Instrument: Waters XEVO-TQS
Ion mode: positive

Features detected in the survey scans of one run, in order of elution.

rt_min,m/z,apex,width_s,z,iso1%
5.62,229.103,2.2e7,10,-,-
5.62,174.927,2.2e7,10,-,-
5.62,175.120,2.2e7,8,-,-
5.62,228.911,2.2e7,10,-,-
5.62,210.853,2.2e7,8,-,-
5.62,175.184,2.2e7,6,-,-
5.62,211.173,2.2e7,6,-,-
5.62,175.248,2.1e7,8,-,-
5.62,250.811,2.1e7,8,-,-
5.62,193.114,2.0e7,8,-,-
5.62,211.045,2.0e7,8,-,-
5.62,229.551,2.0e7,8,-,-
5.62,175.312,2.0e7,8,-,-
5.62,193.178,1.9e7,10,-,-
5.62,174.991,1.9e7,8,-,-
5.62,210.917,1.9e7,8,-,-
5.62,211.109,1.9e7,10,-,-
5.62,174.863,1.8e7,10,-,-
5.62,210.981,1.8e7,8,-,-
5.62,211.301,1.8e7,8,-,-
5.62,211.237,1.7e7,16,-,-
5.62,249.594,1.7e7,6,-,-
5.62,251.195,1.7e7,8,-,-
5.62,193.242,1.7e7,8,-,-
5.62,251.067,1.7e7,8,-,-
5.62,175.376,1.7e7,8,-,-
5.62,192.922,1.7e7,10,-,-
5.62,211.365,1.7e7,8,-,-
5.62,193.050,1.6e7,12,-,-
5.62,175.440,1.6e7,8,-,-
5.62,229.615,1.6e7,6,-,-
5.62,211.429,1.6e7,8,-,-
5.62,250.939,1.5e7,10,-,-
5.62,193.434,1.5e7,8,-,-
5.62,174.799,1.5e7,8,-,-
5.62,193.306,1.5e7,10,-,-
5.62,211.493,1.5e7,8,-,-
5.62,251.003,1.5e7,8,-,-
5.62,210.789,1.5e7,8,-,-
5.62,266.307,1.4e7,16,-,-
5.62,192.986,1.4e7,14,-,-
5.62,193.499,1.4e7,10,-,-
5.62,192.858,1.4e7,10,-,-
5.62,265.731,1.3e7,10,-,-
5.62,265.987,1.3e7,10,-,-
5.62,266.115,1.3e7,8,-,-
5.62,251.259,1.3e7,10,-,-
5.62,250.875,1.3e7,8,-,-
5.62,266.435,1.3e7,8,-,-
5.62,251.387,1.3e7,8,-,-
5.62,251.131,1.3e7,10,-,-
5.62,193.370,1.3e7,8,-,-
5.62,251.451,1.2e7,8,-,-
5.62,210.725,1.2e7,8,-,-
5.62,192.794,1.2e7,10,-,-
5.62,251.515,1.1e7,10,-,-
5.62,193.691,1.1e7,27,-,-
5.62,193.563,1.1e7,8,-,-
5.62,251.643,9.8e6,8,-,-
5.62,210.660,8.9e6,8,-,-
5.62,266.563,8.8e6,8,-,-
5.62,194.075,8.2e6,41,-,-
5.62,266.691,7.6e6,12,-,-
5.62,234.482,7.3e6,92,-,-
5.62,237.556,6.1e6,24,-,-
5.62,117.867,5.9e6,33,-,-
5.62,227.310,5.1e6,39,-,-
5.62,118.252,5.0e6,27,-,-
5.62,193.819,4.8e6,67,-,-
5.66,266.243,1.4e7,8,-,-
5.66,266.051,1.4e7,12,-,-
5.66,265.923,1.4e7,10,-,-
5.66,266.179,1.3e7,8,-,-
5.66,192.730,1.1e7,8,-,-
5.66,265.795,1.0e7,10,-,-
5.66,266.371,1.0e7,10,-,-
5.66,292.817,1.0e7,55,-,-
5.66,280.715,8.8e6,73,-,-
5.66,192.666,8.7e6,8,-,-
5.66,178.001,8.3e6,110,-,-
5.66,266.499,8.2e6,12,-,-
5.66,193.755,6.5e6,20,-,-
5.66,171.021,6.0e6,41,-,-
5.66,194.395,5.8e6,20,-,-
5.66,194.267,5.6e6,49,-,-
5.69,265.091,2.3e7,6,-,-
5.69,265.155,2.3e7,6,-,-
5.69,264.963,2.2e7,6,-,-
5.69,265.027,2.0e7,6,-,-
5.69,265.219,2.0e7,6,-,-
5.69,265.347,1.8e7,6,-,-
5.69,265.411,1.7e7,6,-,-
5.69,264.706,1.6e7,6,-,-
5.69,265.475,1.4e7,6,-,-
5.69,293.201,1.3e7,63,-,-
5.69,293.073,1.3e7,69,-,-
5.69,264.642,1.3e7,6,-,-
5.69,293.137,1.2e7,49,-,-
5.69,292.881,1.2e7,67,-,-
5.69,293.265,1.1e7,63,-,-
